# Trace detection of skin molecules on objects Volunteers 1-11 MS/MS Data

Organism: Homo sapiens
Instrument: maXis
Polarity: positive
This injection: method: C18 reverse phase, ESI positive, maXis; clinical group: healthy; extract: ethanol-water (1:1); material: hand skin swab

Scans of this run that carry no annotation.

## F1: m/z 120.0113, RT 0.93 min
[88.020,48%]
[106.032,38%]
[106.991,18%]
[120.012,100%]

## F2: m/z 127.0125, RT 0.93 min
[84.957,52%]
[88.022,51%]
[105.041,99%]
[105.946,41%]
[108.983,33%]
[110.038,58%]
[110.975,45%]
[114.047,53%]
[115.038,44%]
[124.031,100%]

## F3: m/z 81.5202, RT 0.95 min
[79.016,100%]
[79.098,18%]
[79.518,100%]

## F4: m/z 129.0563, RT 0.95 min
[85.974,76%]
[106.997,36%]
[110.849,16%]
[111.048,56%]
[113.069,80%]
[114.044,64%]
[116.007,53%]
[118.999,62%]
[127.011,100%]
[129.053,41%]

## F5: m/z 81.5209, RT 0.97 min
[79.018,100%]
[79.079,48%]

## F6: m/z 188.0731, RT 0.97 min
[125.018,21%]
[125.990,22%]
[144.078,21%]
[145.934,18%]
[146.063,47%]
[146.962,20%]
[156.033,25%]
[170.062,16%]
[170.975,19%]
[188.073,100%]

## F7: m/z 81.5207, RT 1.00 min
[78.885,57%]
[79.018,100%]

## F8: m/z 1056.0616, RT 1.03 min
[114.100,45%]
[711.055,36%]
[731.662,35%]
[876.913,39%]
[878.533,46%]
[908.837,34%]
[935.830,35%]
[943.981,100%]
[944.960,54%]
[944.992,34%]

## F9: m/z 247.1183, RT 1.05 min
[118.085,30%]
[135.052,100%]
[135.068,87%]
[192.968,18%]
[229.039,33%]
[230.930,25%]

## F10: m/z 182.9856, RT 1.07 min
[99.971,38%]
[101.960,41%]
[118.968,38%]
[124.974,82%]
[133.977,46%]
[141.956,37%]
[142.980,42%]
[155.066,35%]
[159.969,37%]
[172.968,100%]

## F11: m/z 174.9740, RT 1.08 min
[132.032,21%]
[149.006,22%]
[156.963,100%]
[157.999,27%]
[158.961,31%]
[172.971,88%]
[174.972,57%]

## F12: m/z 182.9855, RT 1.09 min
[97.968,56%]
[123.080,37%]
[123.955,26%]
[141.961,26%]
[157.141,28%]
[158.976,26%]
[159.973,100%]
[162.012,34%]
[168.005,31%]
[172.969,65%]

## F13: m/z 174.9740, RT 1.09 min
[116.977,29%]
[122.947,30%]
[130.099,38%]
[131.998,51%]
[144.068,41%]
[156.961,35%]
[158.005,32%]
[161.024,48%]
[163.044,31%]
[174.971,100%]

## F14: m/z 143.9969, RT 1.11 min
[84.961,37%]
[101.964,37%]
[103.073,31%]
[104.007,45%]
[122.020,48%]
[124.006,36%]
[125.987,78%]
[127.070,34%]
[133.980,100%]
[137.973,48%]

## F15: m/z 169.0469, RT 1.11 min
[125.983,36%]
[127.113,49%]
[128.951,28%]
[149.971,40%]
[151.038,19%]
[152.955,31%]
[158.044,56%]
[169.046,100%]

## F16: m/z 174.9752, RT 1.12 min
[103.927,57%]
[107.011,100%]
[116.977,96%]
[156.965,55%]

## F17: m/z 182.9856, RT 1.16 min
[97.968,30%]
[101.952,42%]
[113.072,36%]
[116.973,30%]
[133.977,30%]
[141.958,52%]
[142.973,41%]
[144.003,45%]
[159.967,100%]
[181.065,32%]

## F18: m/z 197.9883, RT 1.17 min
[113.120,39%]
[145.054,33%]
[153.958,31%]
[157.964,37%]
[158.001,39%]
[174.973,100%]
[176.978,34%]
[181.984,36%]
[188.128,48%]
[193.997,31%]

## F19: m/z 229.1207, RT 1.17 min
[89.061,31%]
[105.035,39%]
[116.073,40%]
[149.048,39%]
[151.040,31%]
[183.133,31%]
[211.118,35%]
[216.130,37%]
[218.955,35%]
[229.122,100%]

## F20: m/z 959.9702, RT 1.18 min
[433.047,24%]
[555.715,29%]
[556.025,17%]
[750.341,20%]
[782.901,19%]
[862.041,28%]
[880.351,27%]
[882.352,25%]
[892.715,19%]
[959.966,100%]

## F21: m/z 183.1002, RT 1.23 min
[113.964,42%]
[119.962,38%]
[133.979,84%]
[141.957,84%]
[143.006,37%]
[159.968,91%]
[159.986,43%]
[172.956,43%]
[180.012,39%]
[183.098,100%]

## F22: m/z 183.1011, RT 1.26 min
[96.973,41%]
[127.077,33%]
[133.975,35%]
[140.958,36%]
[141.956,63%]
[145.066,43%]
[159.971,64%]
[161.916,41%]
[172.965,54%]
[183.097,100%]

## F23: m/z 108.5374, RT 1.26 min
[89.956,28%]
[97.028,43%]
[98.510,100%]

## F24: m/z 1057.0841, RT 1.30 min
[133.117,34%]
[136.082,31%]
[196.958,35%]
[629.000,26%]
[808.006,26%]
[809.448,28%]
[862.630,29%]
[943.992,100%]
[944.994,77%]
[962.631,26%]

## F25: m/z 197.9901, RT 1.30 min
[117.932,32%]
[146.962,44%]
[156.965,100%]
[158.004,39%]
[174.973,80%]
[176.959,28%]
[176.982,20%]
[178.999,32%]
[193.908,11%]

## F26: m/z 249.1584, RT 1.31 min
[97.987,27%]
[135.053,79%]
[136.074,100%]
[137.075,38%]
[137.126,32%]
[154.079,30%]
[155.085,44%]
[162.927,32%]
[177.083,35%]
[204.078,27%]

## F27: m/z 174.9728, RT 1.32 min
[106.986,25%]
[116.979,29%]
[128.971,9%]
[138.949,21%]
[150.989,14%]
[151.008,25%]
[156.963,27%]
[174.973,100%]

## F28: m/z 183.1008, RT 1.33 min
[97.967,41%]
[100.051,38%]
[114.959,42%]
[124.978,35%]
[125.983,34%]
[129.069,46%]
[156.140,34%]
[158.998,39%]
[159.971,100%]
[183.099,75%]

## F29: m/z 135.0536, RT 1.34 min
[90.047,6%]
[93.986,15%]
[101.859,7%]
[114.989,14%]
[115.971,12%]
[116.925,10%]
[116.966,8%]
[123.042,11%]
[124.048,10%]
[135.053,100%]

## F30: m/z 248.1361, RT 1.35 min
[103.087,31%]
[108.046,36%]
[135.055,61%]
[136.070,100%]
[137.075,45%]
[154.084,33%]
[164.918,41%]
[194.906,36%]
[203.944,29%]
[216.972,33%]

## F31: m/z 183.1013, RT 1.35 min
[141.956,100%]
[142.984,56%]
[155.065,37%]
[159.971,35%]
[162.004,43%]
[165.097,36%]
[172.968,50%]
[177.981,42%]
[179.004,42%]
[180.041,49%]

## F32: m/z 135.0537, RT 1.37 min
[90.963,7%]
[116.058,10%]
[125.000,10%]
[135.053,100%]

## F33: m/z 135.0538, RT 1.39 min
[83.118,8%]
[94.129,11%]
[97.036,11%]
[97.994,12%]
[107.046,12%]
[110.034,13%]
[113.095,12%]
[115.096,12%]
[123.962,12%]
[135.053,100%]

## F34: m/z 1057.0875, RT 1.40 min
[135.053,31%]
[136.073,49%]
[137.084,35%]
[772.040,26%]
[798.861,28%]
[815.712,28%]
[943.991,100%]
[944.991,37%]
[945.074,31%]
[1006.568,31%]

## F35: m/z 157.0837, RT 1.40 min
[106.992,50%]
[112.115,18%]
[116.932,27%]
[119.962,27%]
[124.978,48%]
[125.978,49%]
[134.064,45%]
[157.083,100%]

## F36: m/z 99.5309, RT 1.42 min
[88.024,55%]
[88.517,34%]
[90.512,52%]
[90.525,74%]
[97.030,38%]
[99.531,100%]

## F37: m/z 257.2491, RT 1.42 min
[88.076,86%]
[149.125,64%]
[176.115,91%]
[189.048,88%]
[197.020,62%]
[198.911,64%]
[216.958,57%]
[233.117,100%]
[234.979,79%]
[237.942,79%]

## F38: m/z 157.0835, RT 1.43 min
[95.098,45%]
[97.103,42%]
[106.982,28%]
[116.979,37%]
[124.998,71%]
[133.978,100%]
[139.040,38%]
[150.896,6%]

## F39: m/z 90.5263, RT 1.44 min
[79.019,37%]
[87.998,23%]
[88.023,100%]
[88.089,6%]

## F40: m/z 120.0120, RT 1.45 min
[84.961,30%]
[96.997,38%]
[117.026,43%]
[120.009,100%]

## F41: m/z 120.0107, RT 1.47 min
[78.985,45%]
[91.929,28%]
[97.028,35%]
[120.011,100%]

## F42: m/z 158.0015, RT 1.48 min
[90.982,36%]
[95.085,32%]
[106.991,33%]
[129.904,32%]
[133.979,100%]
[134.985,43%]
[141.086,27%]
[142.984,39%]
[146.962,32%]
[158.003,41%]

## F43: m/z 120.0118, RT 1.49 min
[97.028,39%]
[101.942,37%]
[117.022,48%]
[120.013,100%]

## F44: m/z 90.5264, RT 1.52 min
[79.015,87%]
[85.025,30%]
[85.082,7%]
[88.023,100%]
[89.019,31%]

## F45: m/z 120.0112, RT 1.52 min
[77.029,5%]
[93.067,18%]
[96.995,20%]
[97.028,44%]
[101.950,36%]
[106.040,44%]
[120.012,100%]

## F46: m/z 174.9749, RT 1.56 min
[96.993,18%]
[106.989,20%]
[116.981,33%]
[135.050,27%]
[146.979,31%]
[155.991,18%]
[156.957,23%]
[158.007,25%]
[163.041,31%]
[174.972,100%]

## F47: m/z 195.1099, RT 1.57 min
[102.048,21%]
[104.004,31%]
[135.049,53%]
[136.074,100%]
[138.963,25%]
[170.959,23%]
[170.985,25%]
[172.103,35%]
[172.978,22%]
[178.999,29%]

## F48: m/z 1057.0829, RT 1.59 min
[135.055,23%]
[136.077,22%]
[137.077,29%]
[139.047,17%]
[506.814,30%]
[779.009,24%]
[812.059,21%]
[828.698,19%]
[943.989,100%]
[945.002,46%]

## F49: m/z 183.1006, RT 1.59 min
[88.929,25%]
[97.970,100%]
[101.952,24%]
[113.959,25%]
[133.979,39%]
[137.096,31%]
[141.966,26%]
[143.997,20%]
[159.971,32%]
[160.981,25%]

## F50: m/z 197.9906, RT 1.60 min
[110.962,28%]
[137.084,37%]
[151.121,33%]
[156.963,81%]
[168.968,39%]
[174.974,100%]
[176.021,33%]
[176.967,33%]
[181.984,41%]
[192.979,34%]

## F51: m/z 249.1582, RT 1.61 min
[76.110,45%]
[126.951,32%]
[135.056,76%]
[136.056,38%]
[136.075,100%]
[136.093,53%]
[180.947,38%]
[200.043,47%]
[230.260,49%]
[249.160,37%]

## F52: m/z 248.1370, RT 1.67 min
[107.972,28%]
[135.033,28%]
[135.057,100%]
[136.075,41%]
[140.979,27%]
[154.081,54%]
[191.058,24%]
[216.961,24%]
[232.932,34%]
[239.009,35%]

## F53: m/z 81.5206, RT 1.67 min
[79.020,100%]
[79.486,14%]

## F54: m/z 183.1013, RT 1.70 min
[88.954,30%]
[124.971,34%]
[141.958,68%]
[142.978,30%]
[151.067,37%]
[159.968,84%]
[160.086,36%]
[162.005,33%]
[172.968,62%]
[183.099,100%]

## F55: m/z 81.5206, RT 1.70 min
[78.391,36%]
[79.019,100%]

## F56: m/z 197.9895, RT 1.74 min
[109.060,29%]
[138.963,41%]
[145.041,37%]
[148.036,35%]
[156.973,32%]
[158.963,53%]
[174.973,100%]
[175.979,29%]
[188.128,38%]
[197.992,35%]

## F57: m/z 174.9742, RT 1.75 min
[81.065,36%]
[106.989,45%]
[140.046,37%]
[150.991,48%]
[152.027,52%]
[152.997,56%]
[156.961,44%]
[158.000,100%]
[158.971,28%]

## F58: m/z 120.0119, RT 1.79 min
[78.985,16%]
[97.994,14%]
[99.001,10%]
[120.011,100%]

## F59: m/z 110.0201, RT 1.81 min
[79.015,27%]
[97.030,98%]
[106.030,100%]
[108.016,100%]

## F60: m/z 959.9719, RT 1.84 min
[470.479,23%]
[588.299,19%]
[684.732,23%]
[686.846,13%]
[774.618,18%]
[803.518,15%]
[822.190,21%]
[956.218,21%]
[958.016,19%]
[959.964,100%]

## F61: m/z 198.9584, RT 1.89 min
[128.950,38%]
[134.941,22%]
[135.945,34%]
[142.849,22%]
[146.971,22%]
[158.005,26%]
[163.975,27%]
[174.972,100%]
[176.981,23%]
[181.992,27%]

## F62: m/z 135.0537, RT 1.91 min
[106.991,27%]
[117.089,10%]
[135.053,100%]

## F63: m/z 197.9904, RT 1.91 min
[106.997,27%]
[128.951,31%]
[138.953,34%]
[139.021,30%]
[156.963,41%]
[166.108,40%]
[174.970,100%]
[175.011,37%]
[176.982,41%]
[177.038,38%]

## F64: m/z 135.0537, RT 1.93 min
[86.926,10%]
[90.126,17%]
[94.002,16%]
[97.990,19%]
[108.082,14%]
[135.051,100%]

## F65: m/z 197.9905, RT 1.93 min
[114.034,25%]
[117.943,31%]
[139.005,32%]
[140.963,27%]
[156.959,35%]
[158.006,30%]
[158.958,30%]
[174.972,100%]
[177.973,28%]
[184.966,44%]

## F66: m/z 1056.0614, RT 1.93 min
[114.095,31%]
[114.133,32%]
[132.098,34%]
[136.075,26%]
[137.079,31%]
[677.957,27%]
[909.046,35%]
[942.711,25%]
[943.984,100%]
[945.033,29%]

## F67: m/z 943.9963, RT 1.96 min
[221.096,14%]
[375.834,11%]
[673.877,15%]
[799.379,18%]
[813.363,18%]
[889.668,11%]
[940.660,11%]
[941.051,12%]
[941.411,15%]
[943.992,100%]

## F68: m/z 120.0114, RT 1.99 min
[84.045,5%]
[91.052,51%]
[120.010,100%]

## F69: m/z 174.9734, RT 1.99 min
[126.953,85%]
[128.020,100%]
[128.040,100%]
[135.057,91%]
[136.073,91%]
[156.963,80%]
[158.007,85%]
[160.991,70%]
[163.092,87%]
[172.121,93%]

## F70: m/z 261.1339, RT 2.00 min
[154.991,12%]
[162.942,10%]
[173.080,18%]
[178.008,14%]
[203.127,6%]
[216.806,11%]
[235.089,9%]
[237.943,10%]
[255.955,10%]
[261.132,100%]

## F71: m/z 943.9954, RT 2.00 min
[232.993,2%]
[292.816,17%]
[340.111,4%]
[487.142,14%]
[738.304,2%]
[766.833,14%]
[833.026,11%]
[940.544,10%]
[943.991,100%]

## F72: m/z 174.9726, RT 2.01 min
[105.017,35%]
[115.953,28%]
[116.977,33%]
[133.926,40%]
[156.964,58%]
[157.957,30%]
[168.870,36%]
[174.973,100%]

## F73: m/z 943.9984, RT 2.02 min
[469.091,13%]
[545.949,11%]
[564.082,11%]
[592.305,9%]
[713.968,13%]
[752.700,11%]
[762.807,9%]
[781.330,12%]
[830.640,10%]
[943.987,100%]

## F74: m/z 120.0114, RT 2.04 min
[78.980,28%]
[96.995,21%]
[117.059,19%]
[120.011,100%]

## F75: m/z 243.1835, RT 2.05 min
[102.096,40%]
[123.135,11%]
[154.999,35%]
[183.096,23%]
[187.114,8%]
[193.136,49%]
[226.158,23%]
[227.086,22%]
[230.785,7%]
[243.181,100%]

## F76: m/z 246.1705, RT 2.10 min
[85.027,60%]
[116.030,25%]
[132.023,36%]
[135.050,32%]
[172.913,35%]
[174.820,30%]
[206.003,37%]
[211.061,26%]
[227.186,30%]
[246.170,100%]

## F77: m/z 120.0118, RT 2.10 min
[78.985,29%]
[92.051,27%]
[93.061,20%]
[96.995,51%]
[101.948,21%]
[120.011,100%]

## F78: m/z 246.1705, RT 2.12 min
[85.028,42%]
[123.122,18%]
[135.053,32%]
[187.093,18%]
[191.127,17%]
[201.140,15%]
[227.084,15%]
[236.840,18%]
[237.781,17%]
[246.171,100%]

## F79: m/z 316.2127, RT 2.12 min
[90.974,32%]
[164.087,30%]
[216.128,31%]
[217.128,41%]
[222.955,34%]
[230.061,34%]
[264.046,40%]
[294.988,38%]
[303.136,36%]
[316.215,100%]

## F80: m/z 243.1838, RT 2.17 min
[86.094,41%]
[102.095,34%]
[130.956,34%]
[131.012,34%]
[182.118,59%]
[183.029,43%]
[187.038,40%]
[219.190,39%]
[225.107,35%]
[243.185,100%]

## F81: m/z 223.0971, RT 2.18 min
[137.968,32%]
[179.993,44%]
[182.997,49%]
[188.972,78%]
[192.038,50%]
[198.962,34%]
[200.139,50%]
[201.145,51%]
[216.973,38%]
[223.093,100%]

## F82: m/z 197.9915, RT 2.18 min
[94.969,31%]
[102.078,31%]
[144.047,38%]
[156.960,46%]
[158.962,41%]
[167.063,34%]
[168.008,36%]
[174.092,41%]
[174.974,100%]
[197.989,33%]

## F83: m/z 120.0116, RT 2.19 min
[78.985,29%]
[88.018,36%]
[96.997,25%]
[97.024,30%]
[99.031,25%]
[101.947,33%]
[108.022,28%]
[115.005,30%]
[120.011,100%]

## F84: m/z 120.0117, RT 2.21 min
[78.984,29%]
[84.866,27%]
[88.020,13%]
[96.997,56%]
[97.024,34%]
[97.990,22%]
[101.946,28%]
[120.011,100%]

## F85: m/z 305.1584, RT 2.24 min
[129.069,8%]
[137.056,9%]
[182.940,9%]
[224.895,8%]
[229.072,8%]
[237.122,11%]
[264.188,10%]
[283.013,11%]
[303.146,7%]
[305.157,100%]

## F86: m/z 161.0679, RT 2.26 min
[125.065,59%]
[130.978,67%]
[136.954,67%]
[139.054,100%]
[141.046,66%]
[141.959,66%]
[143.075,73%]
[148.054,74%]
[151.013,100%]
[158.087,67%]

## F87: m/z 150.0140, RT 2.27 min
[108.989,11%]
[117.046,14%]
[127.012,40%]
[132.003,44%]
[136.994,36%]
[150.016,100%]

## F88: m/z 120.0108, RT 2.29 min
[97.007,33%]
[97.028,27%]
[120.012,100%]

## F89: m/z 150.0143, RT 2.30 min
[83.051,48%]
[90.948,26%]
[109.025,38%]
[122.102,26%]
[132.008,100%]
[138.057,29%]
[147.049,48%]

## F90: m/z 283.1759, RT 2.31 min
[89.058,68%]
[117.098,40%]
[133.083,39%]
[171.043,42%]
[175.093,45%]
[217.038,44%]
[245.899,39%]
[256.095,68%]
[262.945,40%]
[283.175,100%]

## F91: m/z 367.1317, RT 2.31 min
[233.069,39%]
[247.083,39%]
[278.093,32%]
[312.034,31%]
[316.965,29%]
[321.115,100%]
[322.066,31%]
[323.056,28%]
[323.134,31%]
[354.182,43%]

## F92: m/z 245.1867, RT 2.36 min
[97.987,43%]
[125.065,51%]
[135.068,54%]
[160.059,47%]
[209.086,41%]
[219.774,49%]
[223.954,43%]
[228.212,48%]
[233.139,40%]
[245.183,100%]

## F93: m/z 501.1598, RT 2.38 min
[226.096,17%]
[232.098,15%]
[306.957,14%]
[317.092,15%]
[327.212,16%]
[328.923,20%]
[368.391,13%]
[381.337,20%]
[456.092,12%]
[501.157,100%]

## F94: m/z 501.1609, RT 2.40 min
[135.050,9%]
[245.130,10%]
[263.135,10%]
[264.120,10%]
[313.187,10%]
[372.184,10%]
[391.718,11%]
[406.907,12%]
[498.712,9%]
[501.156,100%]

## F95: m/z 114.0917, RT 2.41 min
[86.055,37%]
[87.062,31%]
[88.061,34%]
[114.095,100%]

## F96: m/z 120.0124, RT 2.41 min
[78.987,38%]
[102.014,22%]
[120.009,100%]

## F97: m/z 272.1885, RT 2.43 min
[97.971,28%]
[185.115,20%]
[223.995,23%]
[240.175,17%]
[242.059,21%]
[242.933,25%]
[247.082,22%]
[255.127,15%]
[255.160,22%]
[272.187,100%]

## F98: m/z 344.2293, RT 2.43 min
[89.059,40%]
[153.053,40%]
[176.203,43%]
[215.119,40%]
[260.917,39%]
[322.280,41%]
[323.388,46%]
[327.204,100%]
[328.202,75%]
[331.666,40%]

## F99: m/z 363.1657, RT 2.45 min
[87.051,19%]
[199.049,17%]
[216.972,19%]
[217.098,17%]
[274.080,19%]
[283.076,23%]
[314.864,18%]
[320.903,17%]
[338.975,20%]
[363.163,100%]

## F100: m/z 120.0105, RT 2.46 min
[79.019,11%]
[100.033,7%]
[120.011,100%]
